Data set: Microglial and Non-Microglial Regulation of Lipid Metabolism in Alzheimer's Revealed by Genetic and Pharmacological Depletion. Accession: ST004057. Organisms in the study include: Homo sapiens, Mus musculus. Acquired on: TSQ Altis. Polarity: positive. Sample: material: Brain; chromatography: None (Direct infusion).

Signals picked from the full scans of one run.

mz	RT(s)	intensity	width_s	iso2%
606.3	2	8.8e5	2	-
503.0	3	6.1e5	7	-
719.2	4	5.8e5	3	-
898.6	4	5.8e5	5	-
576.8	6	8.0e5	3	-
514.8	7	6.0e5	4	-
542.5	8	6.6e5	2	-
802.0	9	4.5e5	12	-
600.8	9	6.9e5	3	-
714.8	9	5.2e5	9	-
604.4	9	5.0e5	41	-
601.6	10	6.4e5	3	-
520.7	10	6.8e5	3	-
521.4	10	4.8e5	2	-
723.7	11	5.4e5	4	-
879.5	11	5.2e5	5	-
507.2	12	8.9e5	4	-
850.6	12	6.9e5	9	-
528.9	12	5.1e5	3	-
900.1	12	5.3e5	4	-
587.0	13	9.7e5	4	-
587.6	13	7.5e5	4	-
655.6	13	4.4e5	12	-
606.9	14	6.2e5	2	-
533.1	14	5.9e5	16	-
916.1	14	5.0e5	14	-
589.3	15	1.4e6	15	-
592.6	15	5.3e5	11	-
591.0	15	4.7e5	7	-
840.6	16	1.2e6	3	-
710.4	16	7.8e5	4	-
826.6	16	4.6e5	8	-
724.2	17	4.6e5	5	-
618.5	18	7.8e5	8	-
511.6	18	6.6e5	4	-
512.4	18	5.3e5	6	-
774.7	18	4.6e5	4	-
823.5	18	4.5e5	11	-
822.3	18	4.4e5	8	-
682.7	18	7.5e5	2	-
800.2	18	4.8e5	9	-
943.3	18	4.3e5	4	-
894.5	19	7.2e5	12	-
614.5	19	6.6e5	25	-
660.3	19	6.2e5	5	-
505.0	19	6.1e5	6	-
506.5	19	6.0e5	3	-
944.6	19	4.8e5	16	-
844.5	20	7.0e5	31	-
657.1	20	6.4e5	4	-
676.4	20	4.6e5	24	-
669.8	20	4.3e5	5	-
678.4	21	8.0e5	8	-
522.5	21	5.8e5	5	-
927.6	21	5.3e5	5	-
994.6	21	4.6e5	22	-
583.3	22	5.4e5	14	-
703.6	23	4.6e5	8	-
839.2	23	4.4e5	3	-
508.4	23	5.4e5	16	-
563.2	24	5.0e5	16	-
802.8	24	4.4e5	5	-
502.3	24	8.3e5	12	-
551.3	24	4.3e5	8	-
617.4	25	1.1e6	9	-
723.5	25	8.3e5	4	-
721.7	25	7.5e5	4	-
727.4	25	4.9e5	7	-
717.5	25	6.8e5	8	-
532.3	25	5.5e5	10	-
534.4	25	4.5e5	15	-
576.6	26	6.4e5	7	-
701.0	26	5.9e5	4	-
969.6	26	4.7e5	9	-
578.6	26	4.6e5	23	-
970.6	26	5.0e5	26	-
967.4	26	4.8e5	6	-
968.9	26	4.4e5	7	-
585.3	27	1.0e6	13	-
815.5	27	8.5e5	12	-
587.1	27	5.9e5	11	-
611.5	27	5.6e5	20	-
592.8	27	4.3e5	4	-
765.2	27	5.4e5	4	-
845.9	27	4.6e5	4	-
842.5	29	8.7e5	29	-
619.2	29	4.8e5	11	-
648.6	29	4.5e5	5	-
699.6	29	4.4e5	16	-
608.5	29	7.5e5	2	-
609.3	29	6.8e5	4	-
679.4	29	5.8e5	7	-
826.5	29	5.5e5	307	-
508.8	29	5.0e5	5	-
939.4	29	4.9e5	24	-
953.5	29	4.8e5	283	-
652.4	29	4.8e5	22	-
636.0	29	4.4e5	9	-
650.5	29	4.4e5	8	-
646.9	29	4.4e5	7	-
662.5	30	8.0e5	6	-
973.3	30	4.3e5	6	-
997.0	30	5.3e5	6	-
645.4	31	6.0e5	14	-
655.5	31	5.6e5	21	-
649.3	31	4.5e5	18	-
627.1	31	4.4e5	19	-
520.6	31	8.5e5	2	-
957.6	31	4.4e5	25	-
590.4	32	5.4e5	30	-
777.0	32	4.4e5	5	-
613.0	33	6.4e5	4	-
891.5	33	4.9e5	13	-
908.4	33	4.5e5	27	-
867.5	33	1.0e6	3	-
866.5	33	7.8e5	6	-
869.2	33	6.0e5	3	-
903.5	33	5.9e5	29	-
884.1	33	5.4e5	5	-
567.4	33	4.5e5	32	-
902.3	34	5.0e5	16	-
668.9	34	5.0e5	13	-
880.1	34	4.6e5	3	-
630.8	34	4.6e5	3	-
877.6	34	4.5e5	5	-
528.4	34	4.3e5	29	-
758.2	35	6.2e5	6	-
748.3	35	5.9e5	13	-
844.1	35	5.1e5	3	-
724.0	35	4.9e5	5	-
596.9	35	4.6e5	23	-
897.4	35	6.7e5	3	-
899.1	35	5.5e5	10	-
690.4	35	4.4e5	17	-
890.5	36	4.7e5	13	-
824.7	36	8.7e5	4	-
685.5	37	5.1e5	7	-
542.0	37	4.5e5	5	-
915.0	37	4.8e5	11	-
550.8	38	5.4e5	3	-
944.2	38	4.7e5	4	-
748.7	38	4.4e5	6	-
580.9	38	6.9e5	2	-
583.3	38	6.5e5	11	-
585.1	38	6.0e5	9	-
581.8	38	5.6e5	3	-
654.1	38	4.9e5	6	-
584.2	38	4.8e5	12	-
852.5	39	7.8e5	275	-
671.4	39	6.8e5	13	-
946.6	39	6.1e5	3	-
668.4	39	5.4e5	16	-
929.2	39	5.1e5	18	-
920.6	39	5.1e5	340	-
926.4	39	5.0e5	6	-
940.1	39	4.9e5	7	-
874.3	39	4.7e5	4	-
864.7	39	4.7e5	4	-
887.6	39	4.7e5	14	-
957.5	39	4.6e5	5	-
983.1	39	4.5e5	12	-
967.3	39	4.4e5	12	-
617.4	39	1.1e6	10	-
856.4	39	7.3e5	6	-
854.4	39	6.1e5	25	-
855.5	39	5.3e5	299	-
858.7	39	5.1e5	11	-
709.9	39	4.7e5	4	-
859.4	39	4.7e5	19	-
626.0	40	6.5e5	8	-
626.6	40	5.5e5	19	-
689.4	40	5.0e5	273	-
979.9	40	4.6e5	4	-
711.8	40	4.4e5	3	-
894.4	40	4.4e5	25	-
591.4	40	5.2e5	11	-
727.2	40	5.2e5	5	-
587.2	40	4.8e5	5	-
756.4	41	8.2e5	24	-
688.3	41	6.7e5	12	-
677.4	41	6.4e5	20	-
755.5	41	6.2e5	29	-
865.9	41	5.3e5	4	-
595.7	41	7.3e5	3	-
772.4	41	6.7e5	7	-
903.2	41	6.3e5	5	-
864.4	41	5.9e5	27	-
647.7	41	5.5e5	5	-
596.7	41	5.3e5	25	-
900.4	41	5.2e5	281	-
896.2	41	5.2e5	12	-
913.9	41	5.1e5	5	-
597.7	41	5.0e5	13	-
863.8	41	5.0e5	4	-
830.2	41	4.9e5	4	-
997.5	41	4.7e5	267	-
838.8	41	4.7e5	9	-
774.4	42	1.3e6	21	-
777.5	42	6.7e5	279	-
909.5	42	5.7e5	7	-
912.1	42	5.1e5	14	-
913.5	42	4.4e5	10	-
882.5	42	5.5e5	12	-
881.5	42	5.4e5	8	-
524.3	42	5.3e5	11	-
551.5	42	4.9e5	28	-
895.0	42	4.6e5	5	-
522.4	42	4.5e5	14	-
544.6	42	4.4e5	8	-
536.8	43	7.1e5	5	-
549.3	43	6.0e5	9	-
676.5	43	5.5e5	10	-
721.9	43	4.7e5	8	-
745.5	43	6.6e5	34	-
937.6	43	4.8e5	12	-
945.4	43	4.5e5	3	-
532.8	43	4.5e5	4	-
747.5	44	6.5e5	293	-
571.5	44	5.4e5	38	-
552.5	44	9.1e5	5	-
838.5	44	6.7e5	12	-
553.7	44	6.6e5	9	-
825.5	44	6.3e5	321	-
554.4	44	6.0e5	29	-
561.3	44	5.7e5	27	-
960.2	45	5.5e5	16	-
991.0	45	5.5e5	4	-
947.5	45	5.4e5	8	-
986.3	45	4.9e5	6	-
971.5	45	4.7e5	5	-
688.7	45	6.3e5	10	-
841.9	45	5.7e5	5	-
675.8	45	4.9e5	5	-
508.1	45	4.9e5	4	-
821.3	46	5.3e5	5	-
705.1	46	5.3e5	4	-
601.4	46	4.4e5	23	-
903.8	46	4.3e5	2	-
752.5	46	7.9e5	13	-
753.5	46	7.6e5	16	-
771.5	46	6.3e5	10	-
880.5	46	5.4e5	272	-
603.3	46	5.4e5	10	-
885.5	46	5.3e5	13	-
772.6	46	5.2e5	5	-
949.3	46	5.2e5	15	-
869.1	46	4.9e5	13	-
591.5	46	4.7e5	13	-
592.6	46	4.7e5	20	-
975.4	46	4.7e5	20	-
989.3	46	4.6e5	4	-
961.1	46	4.5e5	16	-
887.5	47	8.5e5	5	-
751.5	47	6.5e5	278	-
945.0	47	5.9e5	3	-
961.6	47	5.8e5	10	-
970.4	47	5.6e5	5	-
892.5	47	5.6e5	273	-
916.4	47	5.6e5	8	-
873.8	47	5.6e5	8	-
703.5	47	5.3e5	28	-
628.5	47	5.1e5	5	-
890.4	47	5.1e5	3	-
924.4	47	5.0e5	8	-
993.3	47	4.9e5	10	-
977.3	47	4.9e5	4	-
976.4	47	4.9e5	16	-
909.8	47	4.7e5	4	-
673.6	47	4.5e5	277	-
988.6	47	4.5e5	8	-
536.3	47	4.4e5	16	-
968.7	47	4.4e5	5	-
995.5	47	4.4e5	282	-
699.7	47	4.4e5	8	-
927.6	47	4.4e5	7	-
608.8	47	4.3e5	6	-
801.5	47	8.4e5	286	-
618.6	47	5.2e5	5	-
637.7	47	4.7e5	17	-
667.9	47	4.6e5	5	-
638.7	47	4.4e5	41	-
859.9	47	4.3e5	6	-
563.3	48	8.3e5	4	-
847.4	48	6.7e5	261	-
562.6	48	5.3e5	4	-
894.5	48	5.3e5	271	-
845.8	48	5.3e5	8	-
893.5	48	5.3e5	13	-
931.3	48	5.2e5	7	-
978.3	48	5.2e5	14	-
923.4	48	5.2e5	270	-
886.6	48	5.1e5	4	-
930.4	48	5.0e5	274	-
929.6	48	5.0e5	8	-
939.5	48	4.8e5	298	-
571.3	48	4.8e5	4	-
976.1	48	4.8e5	8	-
974.2	48	4.8e5	261	-
867.8	48	4.7e5	13	-
908.0	48	4.5e5	8	-
904.5	48	7.5e5	8	-
876.6	48	6.7e5	7	-
881.6	48	6.3e5	6	-
979.5	48	5.9e5	7	-
612.9	48	5.7e5	3	-
508.4	48	5.5e5	23	-
901.5	48	5.3e5	28	-
670.6	48	5.2e5	11	-
715.1	48	5.2e5	11	-
923.0	48	5.2e5	8	-
576.4	48	5.2e5	14	-
910.4	48	5.1e5	17	-
926.6	48	5.0e5	9	-
883.5	48	5.0e5	16	-
712.4	48	5.0e5	281	-
604.8	48	4.9e5	260	-
921.7	48	4.8e5	7	-
917.0	48	4.7e5	3	-
724.7	48	4.7e5	5	-
823.9	48	4.6e5	5	-
977.5	48	4.6e5	271	-
981.3	48	4.5e5	13	-
956.5	48	4.5e5	10	-
651.7	48	4.5e5	11	-
998.6	48	4.5e5	20	-
625.2	48	4.4e5	9	-
969.9	48	4.4e5	12	-
647.3	49	1.4e6	3	-
648.3	49	1.1e6	4	-
617.4	49	1.0e6	9	-
631.4	49	7.7e5	17	-
649.7	49	6.9e5	5	-
650.5	49	6.3e5	2	-
653.3	49	5.7e5	259	-
505.2	49	5.5e5	15	-
691.5	49	5.3e5	13	-
647.8	49	5.3e5	4	-
940.4	49	5.3e5	11	-
671.4	49	5.1e5	12	-
710.5	49	5.0e5	270	-
720.5	49	4.8e5	261	-
595.0	49	4.8e5	7	-
585.0	49	4.8e5	5	-
989.8	49	4.7e5	6	-
544.3	49	4.6e5	24	-
654.6	49	4.5e5	18	-
623.5	49	4.4e5	5	-
769.5	49	9.5e5	305	-
533.0	49	7.8e5	4	-
617.8	49	7.8e5	3	-
533.9	49	7.4e5	6	-
696.5	49	6.8e5	4	-
754.1	49	6.7e5	6	-
958.4	49	6.7e5	12	-
934.5	49	6.5e5	12	-
553.4	49	6.5e5	33	-
535.3	49	6.0e5	4	-
968.3	49	5.7e5	14	-
773.5	49	5.7e5	3	-
875.4	49	5.4e5	9	-
733.4	49	5.2e5	268	-
554.8	49	5.2e5	15	-
583.4	49	5.2e5	21	-
716.2	49	5.1e5	10	-
927.2	49	5.1e5	16	-
932.3	49	5.1e5	20	-
895.5	49	4.9e5	273	-
937.5	49	4.9e5	252	-
564.9	49	4.9e5	15	-
709.3	49	4.8e5	15	-
992.5	49	4.8e5	9	-
956.0	49	4.7e5	15	-
683.5	49	4.6e5	263	-
593.4	49	4.6e5	13	-
687.4	49	4.6e5	9	-
641.2	49	4.6e5	4	-
962.5	49	4.5e5	8	-
678.7	49	4.3e5	12	-
750.5	50	7.7e5	280	-
827.5	50	6.0e5	259	-
546.4	50	5.9e5	28	-
828.5	50	5.8e5	19	-
702.5	50	5.7e5	256	-
582.8	50	4.9e5	9	-
747.9	50	4.8e5	4	-
721.0	50	4.9e5	8	-
555.6	50	4.6e5	11	-
798.4	51	1.7e6	280	-
816.9	51	7.4e5	3	-
967.1	51	4.5e5	13	-
599.0	51	5.2e5	9	-
649.3	52	8.6e5	10	-
648.6	52	8.1e5	255	-
896.5	52	6.3e5	260	-
888.0	52	5.7e5	8	-
890.8	52	5.2e5	9	-
655.5	52	5.0e5	260	-
710.9	52	4.7e5	8	-
932.7	52	4.4e5	4	-
761.5	52	1.3e6	10	-
